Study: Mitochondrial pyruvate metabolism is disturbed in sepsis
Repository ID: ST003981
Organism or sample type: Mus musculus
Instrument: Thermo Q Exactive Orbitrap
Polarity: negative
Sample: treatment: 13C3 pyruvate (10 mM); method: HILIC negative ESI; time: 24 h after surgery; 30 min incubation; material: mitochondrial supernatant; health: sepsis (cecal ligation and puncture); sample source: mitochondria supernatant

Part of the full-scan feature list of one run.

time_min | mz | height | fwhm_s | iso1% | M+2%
27.22 | 323.185 | 4.4e5 | 13 | - | -
27.22 | 281.186 | 3.6e5 | 21 | - | -
27.22 | 387.212 | 3.1e5 | 10 | - | -
27.23 | 251.152 | 4.1e6 | 15 | - | -
27.23 | 435.285 | 2.3e6 | 16 | 26 | -
27.23 | 414.369 | 1.3e6 | 17 | - | -
27.23 | 315.227 | 6.9e5 | 21 | - | -
27.23 | 490.312 | 3.5e5 | 6 | - | -
27.23 | 274.201 | 3.3e5 | 19 | - | -
27.24 | 227.212 | 9.3e5 | 11 | - | -
27.24 | 447.133 | 5.2e5 | 11 | - | -
27.24 | 258.170 | 3.8e5 | 15 | - | -
27.24 | 326.296 | 3.4e5 | 3 | - | -
27.24 | 156.066 | 3.0e5 | 14 | - | -
27.25 | 325.157 | 4.9e5 | 11 | - | -
27.25 | 378.227 | 4.4e5 | 20 | - | -
27.25 | 364.258 | 4.1e5 | 15 | - | -
27.25 | 90.019 | 3.4e5 | 4 | - | -
27.26 | 570.485 | 1.0e6 | 11 | 40 | -
27.27 | 525.391 | 8.6e5 | 11 | - | -
27.27 | 278.211 | 5.2e5 | 24 | - | -
27.27 | 579.472 | 3.0e5 | 6 | - | -
27.27 | 312.178 | 3.8e6 | 13 | 15 | -
27.27 | 126.129 | 2.6e6 | 13 | - | -
27.27 | 557.490 | 9.4e5 | 7 | 31 | -
27.27 | 389.300 | 3.6e5 | 7 | - | -
27.27 | 461.358 | 3.5e5 | 9 | - | -
27.28 | 252.160 | 1.8e6 | 29 | 18 | -
27.28 | 609.521 | 8.3e5 | 14 | 43 | -
27.28 | 234.149 | 7.8e5 | 19 | - | -
27.28 | 394.181 | 5.7e5 | 13 | - | -
27.28 | 290.175 | 4.6e5 | 17 | - | -
27.28 | 512.407 | 3.4e5 | 9 | - | -
27.29 | 394.270 | 1.5e6 | 20 | 23 | -
27.29 | 316.211 | 8.3e5 | 23 | - | -
27.29 | 313.200 | 4.5e5 | 20 | - | -
27.29 | 267.207 | 4.4e5 | 18 | - | -
27.29 | 225.168 | 3.8e5 | 10 | - | -
27.30 | 270.206 | 7.2e6 | 25 | 17 | -
27.30 | 397.306 | 2.1e6 | 29 | - | -
27.30 | 386.253 | 7.4e5 | 38 | - | -
27.30 | 340.247 | 3.2e5 | 28 | - | -
27.31 | 265.199 | 3.6e5 | 21 | - | -
27.31 | 265.191 | 3.1e5 | 22 | - | -
27.32 | 330.227 | 4.2e6 | 27 | 19 | -
27.32 | 501.390 | 6.7e5 | 11 | - | -
27.32 | 306.182 | 5.2e5 | 29 | - | -
27.32 | 597.521 | 4.4e5 | 15 | - | -
27.32 | 514.394 | 4.3e5 | 11 | - | -
27.32 | 374.217 | 3.1e5 | 9 | - | -
27.33 | 326.163 | 5.8e5 | 11 | - | -
27.34 | 369.238 | 1.7e6 | 20 | - | -
27.34 | 159.066 | 3.0e5 | 9 | - | -
27.35 | 337.284 | 1.8e6 | 22 | - | -
27.35 | 387.248 | 8.3e5 | 20 | - | -
27.35 | 499.374 | 3.4e5 | 7 | - | -
27.36 | 224.201 | 7.6e5 | 11 | - | -
27.36 | 398.309 | 4.5e5 | 28 | - | -
27.36 | 310.212 | 4.0e5 | 11 | - | -
27.36 | 102.056 | 3.6e5 | 4 | - | -
27.36 | 183.027 | 3.0e5 | 22 | - | -
27.37 | 251.176 | 1.0e6 | 16 | - | -
27.38 | 513.391 | 1.4e6 | 12 | - | -
27.38 | 340.178 | 5.4e5 | 13 | - | -
27.38 | 248.165 | 5.4e5 | 48 | - | -
27.38 | 417.274 | 4.5e5 | 130 | - | -
27.38 | 133.924 | 4.1e5 | 30 | - | -
27.38 | 270.134 | 3.6e5 | 64 | - | -
27.38 | 437.265 | 3.5e5 | 70 | - | -
27.38 | 362.232 | 3.0e5 | 7 | - | -
27.39 | 511.375 | 7.3e5 | 17 | - | -
27.40 | 294.217 | 5.4e5 | 26 | - | -
27.40 | 292.154 | 3.3e5 | 17 | - | -
27.40 | 86.061 | 3.1e5 | 12 | - | -
27.41 | 362.279 | 1.1e6 | 13 | - | -
27.41 | 271.190 | 4.1e5 | 10 | - | -
27.41 | 223.145 | 3.2e5 | 7 | - | -
27.42 | 167.071 | 5.6e5 | 18 | - | -
27.43 | 444.307 | 4.1e5 | 16 | - | -
27.44 | 419.290 | 1.3e6 | 25 | 26 | -
27.44 | 194.155 | 6.4e5 | 22 | - | -
27.44 | 433.270 | 4.2e5 | 130 | - | -
27.44 | 370.241 | 4.1e5 | 15 | - | -
27.44 | 401.337 | 3.1e5 | 19 | - | -
27.45 | 277.180 | 2.5e6 | 12 | 18 | -
27.45 | 237.116 | 6.5e5 | 11 | - | -
27.45 | 401.264 | 4.3e5 | 17 | - | -
27.45 | 494.396 | 4.0e5 | 11 | - | -
27.45 | 338.287 | 4.0e5 | 20 | - | -
27.45 | 335.232 | 3.6e5 | 22 | - | -
27.46 | 316.167 | 9.2e5 | 16 | - | -
27.46 | 509.359 | 7.5e5 | 30 | - | -
27.46 | 507.344 | 5.3e5 | 19 | - | -
27.46 | 373.261 | 5.1e5 | 16 | - | -
27.46 | 320.179 | 4.6e5 | 32 | - | -
27.46 | 184.061 | 3.9e5 | 206 | - | -
27.47 | 325.248 | 6.5e5 | 51 | - | -
27.49 | 329.206 | 1.3e6 | 16 | - | -
27.49 | 313.248 | 1.2e6 | 16 | - | -
27.49 | 328.247 | 1.2e6 | 26 | - | -
27.49 | 302.196 | 3.0e5 | 6 | - | -
27.49 | 283.190 | 5.1e5 | 14 | - | -
27.49 | 361.247 | 3.8e5 | 18 | - | -
27.49 | 394.331 | 3.2e5 | 10 | - | -
27.49 | 379.331 | 3.0e5 | 15 | - | -
27.49 | 223.145 | 3.0e5 | 16 | - | -
27.50 | 426.296 | 3.0e5 | 9 | - | -
27.51 | 287.221 | 6.6e5 | 18 | - | -
27.52 | 429.324 | 8.4e5 | 39 | - | -
27.52 | 331.237 | 6.1e5 | 18 | - | -
27.52 | 265.180 | 4.7e5 | 18 | - | -
27.52 | 194.118 | 3.5e5 | 22 | - | -
27.53 | 393.347 | 7.5e6 | 49 | 25 | -
27.53 | 332.269 | 9.0e5 | 17 | - | -
27.53 | 206.155 | 4.8e5 | 16 | - | -
27.53 | 352.156 | 3.9e5 | 44 | - | -
27.54 | 453.369 | 8.1e6 | 29 | - | -
27.54 | 389.256 | 3.7e5 | 26 | - | -
27.55 | 250.144 | 4.0e6 | 16 | - | -
27.55 | 451.280 | 6.4e5 | 33 | - | -
27.55 | 455.311 | 4.9e5 | 27 | - | -
27.55 | 346.232 | 4.5e5 | 14 | - | -
27.55 | 332.161 | 3.2e5 | 10 | - | -
27.56 | 254.212 | 1.7e6 | 16 | - | -
27.56 | 310.257 | 9.7e5 | 14 | - | -
27.57 | 381.274 | 7.0e6 | 12 | 23 | -
27.57 | 454.372 | 2.2e6 | 28 | - | -
27.57 | 410.253 | 5.9e5 | 90 | - | -
27.57 | 362.243 | 4.4e5 | 14 | - | -
27.57 | 495.307 | 3.3e5 | 21 | - | -
27.58 | 345.229 | 2.3e6 | 14 | - | -
27.58 | 348.216 | 1.8e6 | 16 | - | -
27.58 | 251.147 | 6.1e5 | 14 | - | -
27.58 | 354.282 | 3.2e5 | 25 | - | -
27.59 | 309.253 | 5.4e6 | 14 | - | -
27.59 | 347.226 | 9.4e5 | 13 | - | -
27.59 | 536.406 | 5.1e5 | 13 | - | -
27.59 | 372.248 | 3.6e5 | 11 | - | -
27.59 | 431.321 | 3.3e5 | 13 | - | -
27.59 | 219.050 | 3.1e5 | 11 | - | -
27.59 | 293.222 | 3.0e5 | 18 | - | -
27.60 | 193.123 | 2.1e6 | 18 | - | -
27.61 | 321.253 | 7.4e5 | 17 | - | -
27.61 | 277.191 | 3.5e5 | 21 | - | -
27.61 | 335.232 | 3.3e5 | 29 | - | -
27.62 | 294.206 | 1.9e6 | 18 | 20 | -
27.62 | 397.269 | 9.4e5 | 70 | - | -
27.62 | 297.189 | 5.5e5 | 28 | - | -
27.62 | 371.281 | 5.4e5 | 14 | - | -
27.62 | 128.072 | 4.0e5 | 193 | - | -
27.62 | 243.196 | 3.7e5 | 11 | - | -
27.62 | 455.375 | 3.4e5 | 17 | - | -
27.62 | 429.296 | 3.4e5 | 40 | - | -
27.63 | 242.212 | 4.4e5 | 13 | - | -
27.63 | 98.025 | 3.2e5 | 55 | - | -
27.64 | 316.248 | 1.3e6 | 17 | - | -
27.64 | 349.219 | 3.4e5 | 16 | - | -
27.64 | 593.473 | 3.2e5 | 6 | - | -
27.66 | 392.242 | 3.1e5 | 25 | - | -
27.66 | 213.168 | 3.0e5 | 18 | - | -
27.67 | 226.181 | 7.3e5 | 56 | - | -
27.67 | 592.469 | 7.3e5 | 10 | - | -
27.67 | 421.269 | 6.2e5 | 53 | - | -
27.67 | 438.341 | 4.2e5 | 14 | - | -
27.67 | 609.521 | 4.1e5 | 13 | - | -
27.67 | 377.243 | 3.5e5 | 44 | - | -
27.67 | 253.180 | 3.4e5 | 33 | - | -
27.68 | 408.308 | 1.2e6 | 15 | 30 | -
27.68 | 357.310 | 6.5e5 | 18 | - | -
27.68 | 565.422 | 6.1e5 | 11 | - | -
27.68 | 395.262 | 5.0e5 | 18 | - | -
27.68 | 302.196 | 3.4e5 | 20 | - | -
27.69 | 636.568 | 4.4e5 | 11 | - | -
27.69 | 212.070 | 3.1e5 | 9 | - | -
27.70 | 437.337 | 1.3e6 | 28 | - | -
27.70 | 256.166 | 3.3e5 | 10 | - | -
27.71 | 364.208 | 1.2e6 | 13 | - | -
27.71 | 436.309 | 3.7e5 | 14 | - | -
27.72 | 312.180 | 4.6e5 | 63 | - | -
27.72 | 579.511 | 3.8e5 | 10 | - | -
27.72 | 396.238 | 3.8e5 | 55 | - | -
27.72 | 332.185 | 3.4e5 | 22 | - | -
27.72 | 394.258 | 2.0e6 | 17 | - | -
27.72 | 422.293 | 4.2e5 | 17 | - | -
27.72 | 97.029 | 3.4e5 | 30 | - | -
27.73 | 313.220 | 1.8e6 | 17 | - | -
27.73 | 272.222 | 1.4e6 | 30 | 16 | -
27.73 | 310.212 | 3.4e5 | 10 | - | -
27.76 | 277.143 | 4.3e5 | 22 | - | -
27.76 | 307.201 | 3.8e5 | 16 | - | -
27.77 | 338.232 | 4.6e6 | 16 | - | -
27.77 | 252.196 | 3.7e6 | 13 | 12 | -
27.77 | 366.227 | 7.2e5 | 125 | - | -
27.77 | 276.159 | 4.3e5 | 24 | - | -
27.77 | 497.395 | 3.2e5 | 13 | - | -
27.78 | 172.134 | 1.5e6 | 15 | - | -
27.78 | 356.261 | 4.6e5 | 47 | - | -
27.78 | 345.237 | 3.9e5 | 19 | - | -
27.78 | 403.295 | 3.3e5 | 12 | - | -
27.79 | 481.347 | 3.4e5 | 24 | - | -
27.79 | 332.221 | 3.3e5 | 39 | - | -
27.79 | 413.337 | 3.1e5 | 11 | - | -
27.80 | 401.301 | 3.7e5 | 18 | - | -
27.81 | 192.139 | 2.0e6 | 18 | 14 | -
27.81 | 337.248 | 1.8e6 | 22 | - | -
27.81 | 339.235 | 9.7e5 | 13 | - | -
27.81 | 532.375 | 5.0e5 | 14 | - | -
27.81 | 408.238 | 4.3e5 | 25 | - | -
27.81 | 324.253 | 3.4e5 | 34 | - | -
27.82 | 100.934 | 9.2e6 | 162 | - | -
27.82 | 409.342 | 7.3e6 | 13 | - | -
27.82 | 256.227 | 1.1e6 | 23 | - | -
27.82 | 295.238 | 9.4e5 | 28 | - | -
27.82 | 482.396 | 4.6e5 | 18 | - | -
27.82 | 248.201 | 4.0e5 | 24 | - | -
27.82 | 461.301 | 3.1e5 | 13 | - | -
27.82 | 345.274 | 3.1e5 | 23 | - | -
27.82 | 449.264 | 3.0e5 | 5 | - | -
27.83 | 294.217 | 8.3e5 | 15 | - | -
27.83 | 274.144 | 4.3e5 | 17 | - | -
27.83 | 274.165 | 3.1e5 | 26 | - | -
27.84 | 208.097 | 7.2e5 | 16 | - | -
27.84 | 288.217 | 7.0e5 | 16 | - | -
27.85 | 367.295 | 3.6e5 | 37 | - | -
27.85 | 100.926 | 3.2e5 | 27 | - | -
27.86 | 410.345 | 1.8e6 | 13 | - | -
27.86 | 427.317 | 9.1e5 | 33 | - | -
27.86 | 366.263 | 4.7e5 | 13 | - | -
27.86 | 405.238 | 3.0e5 | 9 | - | -
27.87 | 455.384 | 4.7e5 | 24 | - | -
27.87 | 493.327 | 3.4e5 | 9 | - | -
27.90 | 302.232 | 8.3e5 | 16 | - | -
27.90 | 336.216 | 7.3e5 | 116 | - | -
27.90 | 395.363 | 6.1e5 | 21 | - | -
27.91 | 355.222 | 3.2e5 | 12 | - | -
27.92 | 498.354 | 1.2e6 | 13 | 29 | -
27.92 | 339.263 | 3.3e5 | 6 | - | -
27.93 | 294.242 | 1.4e6 | 14 | 23 | -
27.93 | 437.301 | 9.2e5 | 75 | - | -
27.93 | 451.353 | 3.9e5 | 25 | - | -
27.94 | 445.199 | 6.0e5 | 14 | - | -
27.94 | 401.279 | 4.9e5 | 21 | - | -
27.95 | 413.337 | 4.1e5 | 18 | - | -
27.95 | 209.165 | 3.1e5 | 21 | - | -
27.95 | 103.040 | 7.1e6 | 129 | 5 | -
27.95 | 375.277 | 5.4e6 | 20 | 22 | -
27.95 | 336.193 | 4.3e5 | 14 | - | -
27.95 | 130.087 | 3.1e5 | 56 | - | -
27.96 | 171.139 | 4.1e6 | 20 | 11 | -
27.96 | 308.222 | 2.4e6 | 16 | 21 | -
27.96 | 213.197 | 1.0e6 | 17 | - | -
27.96 | 125.097 | 9.3e5 | 43 | - | -
27.96 | 94.981 | 5.7e5 | 136 | - | -
27.96 | 389.256 | 3.7e5 | 24 | - | -
27.96 | 98.061 | 3.5e5 | 42 | - | -
27.97 | 283.238 | 2.4e6 | 16 | 18 | -
27.97 | 428.312 | 6.3e5 | 21 | - | -
27.97 | 315.170 | 3.7e5 | 13 | - | -
27.97 | 319.214 | 3.4e5 | 11 | - | -
27.98 | 377.274 | 1.7e6 | 17 | 23 | -
27.98 | 335.269 | 9.1e5 | 37 | - | -
27.98 | 313.237 | 4.1e5 | 18 | - | -
27.98 | 356.278 | 3.5e5 | 9 | - | -
27.99 | 368.290 | 3.4e5 | 14 | - | -
27.99 | 281.142 | 3.3e5 | 11 | - | -
28.00 | 343.258 | 3.8e6 | 16 | - | -
28.00 | 323.232 | 3.0e6 | 14 | 20 | -
28.00 | 413.301 | 2.2e6 | 87 | - | -
28.00 | 396.274 | 1.8e6 | 28 | - | -
28.00 | 211.181 | 4.6e5 | 22 | - | -
28.00 | 427.353 | 4.4e5 | 21 | - | -
28.00 | 196.170 | 3.7e5 | 18 | - | -
28.01 | 481.328 | 9.7e5 | 33 | 31 | -
28.01 | 483.307 | 5.1e5 | 17 | - | -
28.01 | 123.012 | 3.3e5 | 13 | - | -
28.02 | 383.253 | 1.7e6 | 16 | 22 | -
28.02 | 383.326 | 6.8e5 | 15 | - | -
28.02 | 439.280 | 4.3e5 | 133 | - | -
28.02 | 229.180 | 3.8e5 | 11 | - | -
28.04 | 360.237 | 1.3e6 | 23 | - | -
28.04 | 359.253 | 1.2e6 | 20 | 24 | -
28.04 | 340.303 | 6.7e5 | 23 | - | -
28.05 | 382.258 | 8.0e5 | 89 | - | -
28.05 | 397.277 | 4.2e5 | 27 | - | -
28.06 | 353.279 | 1.7e6 | 30 | 24 | -
28.06 | 263.212 | 1.5e6 | 15 | - | -
28.06 | 285.206 | 1.3e6 | 13 | - | -
28.06 | 325.211 | 1.3e6 | 15 | - | -
28.06 | 479.312 | 1.2e6 | 43 | 24 | -
28.06 | 401.328 | 9.4e5 | 22 | - | -
28.06 | 369.310 | 4.6e5 | 18 | - | -
28.06 | 244.191 | 4.0e5 | 10 | - | -
28.07 | 310.209 | 3.2e5 | 6 | - | -
28.08 | 339.299 | 3.4e6 | 24 | - | -
28.08 | 344.261 | 7.4e5 | 15 | - | -
28.08 | 383.290 | 6.2e5 | 37 | - | -
28.08 | 361.240 | 3.1e5 | 7 | - | -
28.09 | 281.222 | 9.0e6 | 14 | - | -
28.09 | 341.242 | 7.0e6 | 14 | 19 | -
28.09 | 357.237 | 3.2e6 | 16 | 21 | -
28.09 | 249.149 | 1.4e6 | 12 | - | -
28.09 | 262.180 | 1.3e6 | 21 | - | -
28.09 | 246.113 | 8.8e5 | 15 | - | -
28.09 | 317.198 | 8.6e5 | 12 | - | -
28.09 | 439.317 | 7.6e5 | 21 | - | -
28.09 | 385.233 | 4.9e5 | 15 | - | -
28.09 | 319.195 | 3.1e5 | 2 | - | -
28.10 | 320.221 | 1.8e6 | 36 | 20 | -
28.10 | 508.375 | 3.1e5 | 12 | - | -
28.11 | 391.258 | 3.8e5 | 38 | - | -
28.12 | 282.225 | 1.6e6 | 14 | - | -
28.12 | 309.206 | 1.5e6 | 13 | - | -
28.12 | 284.213 | 6.0e5 | 3 | - | -
28.12 | 407.254 | 3.5e5 | 32 | - | -
28.12 | 267.178 | 3.3e5 | 3 | - | -
28.13 | 400.269 | 5.0e5 | 39 | - | -
28.13 | 315.263 | 4.3e5 | 22 | - | -
28.13 | 260.165 | 4.3e5 | 15 | - | -
28.13 | 159.066 | 3.1e5 | 44 | - | -
28.13 | 323.268 | 3.0e5 | 12 | - | -
28.14 | 268.227 | 8.3e5 | 21 | - | -
28.14 | 412.317 | 5.5e5 | 18 | - | -
28.14 | 329.214 | 3.9e5 | 15 | - | -
28.14 | 264.215 | 3.1e5 | 9 | - | -
28.14 | 566.454 | 3.0e5 | 16 | - | -
28.15 | 384.237 | 9.7e5 | 25 | - | -
28.15 | 353.250 | 3.2e5 | 7 | - | -
28.16 | 368.242 | 1.7e6 | 74 | - | -
28.16 | 509.359 | 1.0e6 | 16 | - | -
28.16 | 414.369 | 6.9e5 | 17 | - | -
28.16 | 456.307 | 6.2e5 | 13 | - | -
28.17 | 335.209 | 5.1e5 | 18 | - | -
28.17 | 469.364 | 3.7e5 | 28 | - | -
28.17 | 194.118 | 3.0e5 | 11 | - | -
28.17 | 328.247 | 2.5e6 | 28 | 21 | -
28.17 | 316.211 | 5.1e5 | 23 | - | -
28.17 | 437.337 | 4.0e5 | 17 | - | -
28.17 | 219.050 | 3.2e5 | 9 | - | -
28.18 | 126.092 | 6.1e5 | 17 | - | -
28.18 | 405.259 | 4.2e5 | 35 | - | -
28.18 | 265.180 | 3.8e5 | 6 | - | -
28.18 | 818.587 | 3.0e5 | 6 | - | -
28.19 | 409.306 | 8.7e6 | 11 | 26 | -
28.19 | 299.232 | 4.9e6 | 15 | 18 | -
28.19 | 330.227 | 3.5e6 | 19 | 16 | -
28.19 | 369.246 | 4.2e5 | 39 | - | -
28.19 | 465.296 | 4.1e5 | 108 | - | -
28.20 | 139.076 | 3.1e6 | 14 | - | -
28.20 | 419.104 | 9.3e5 | 38 | - | -
28.20 | 328.222 | 4.4e5 | 17 | - | -
28.21 | 253.163 | 4.1e5 | 13 | - | -
28.21 | 200.092 | 3.3e5 | 103 | - | -
28.21 | 156.066 | 3.1e5 | 6 | - | -
28.22 | 318.182 | 2.6e6 | 17 | 21 | 33
28.22 | 86.061 | 3.8e5 | 65 | - | -
28.22 | 388.268 | 3.5e5 | 6 | - | -
28.22 | 282.198 | 3.4e5 | 12 | - | -
28.22 | 510.363 | 3.4e5 | 11 | - | -
28.22 | 407.254 | 3.2e5 | 6 | - | -
28.23 | 311.240 | 4.3e5 | 16 | - | -
28.23 | 258.196 | 4.2e5 | 14 | - | -
28.23 | 510.464 | 3.8e5 | 13 | - | -
28.23 | 315.227 | 3.7e5 | 19 | - | -
28.24 | 252.160 | 2.5e6 | 14 | - | -
28.24 | 142.095 | 1.1e6 | 20 | - | -
28.24 | 344.233 | 3.9e5 | 17 | - | -
28.24 | 264.159 | 3.2e5 | 26 | - | -
28.24 | 208.170 | 3.0e5 | 9 | - | -
28.25 | 345.245 | 5.7e6 | 19 | 9 | -
28.25 | 511.375 | 9.1e5 | 18 | - | -
28.25 | 323.195 | 5.2e5 | 13 | - | -
28.25 | 422.301 | 4.8e5 | 17 | - | -
28.25 | 256.191 | 4.0e5 | 28 | - | -
28.25 | 403.235 | 3.4e5 | 14 | - | -
28.25 | 212.070 | 3.1e5 | 6 | - | -
28.26 | 320.198 | 4.3e6 | 18 | 15 | 28
28.26 | 310.237 | 2.2e6 | 13 | - | -
28.26 | 296.222 | 9.4e5 | 31 | - | -
28.26 | 372.237 | 9.2e5 | 20 | - | -
28.26 | 219.050 | 3.1e5 | 30 | - | -
28.27 | 279.206 | 2.1e6 | 16 | 19 | -
28.27 | 99.009 | 9.1e5 | 193 | - | -
28.27 | 277.143 | 3.8e5 | 14 | - | -
28.31 | 257.211 | 4.6e5 | 17 | - | -
28.31 | 114.934 | 3.0e5 | 25 | - | -
28.32 | 427.280 | 2.0e6 | 21 | 24 | -
28.32 | 463.317 | 1.4e6 | 18 | - | -
28.32 | 469.328 | 8.7e5 | 16 | 30 | -
28.32 | 91.022 | 4.2e5 | 12 | - | -
28.32 | 287.233 | 3.4e5 | 12 | - | -
28.32 | 364.247 | 3.1e5 | 29 | - | -
28.33 | 313.077 | 3.5e6 | 12 | 8 | 13
28.33 | 264.196 | 2.5e6 | 17 | 17 | -
28.33 | 361.269 | 7.2e5 | 12 | - | -
28.33 | 314.076 | 6.7e5 | 12 | - | -
28.33 | 318.206 | 4.0e5 | 17 | - | -
28.33 | 227.212 | 3.8e5 | 10 | - | -
28.34 | 359.082 | 5.8e5 | 40 | - | -
28.34 | 413.264 | 3.9e5 | 42 | - | -
28.34 | 818.586 | 3.2e5 | 11 | - | -
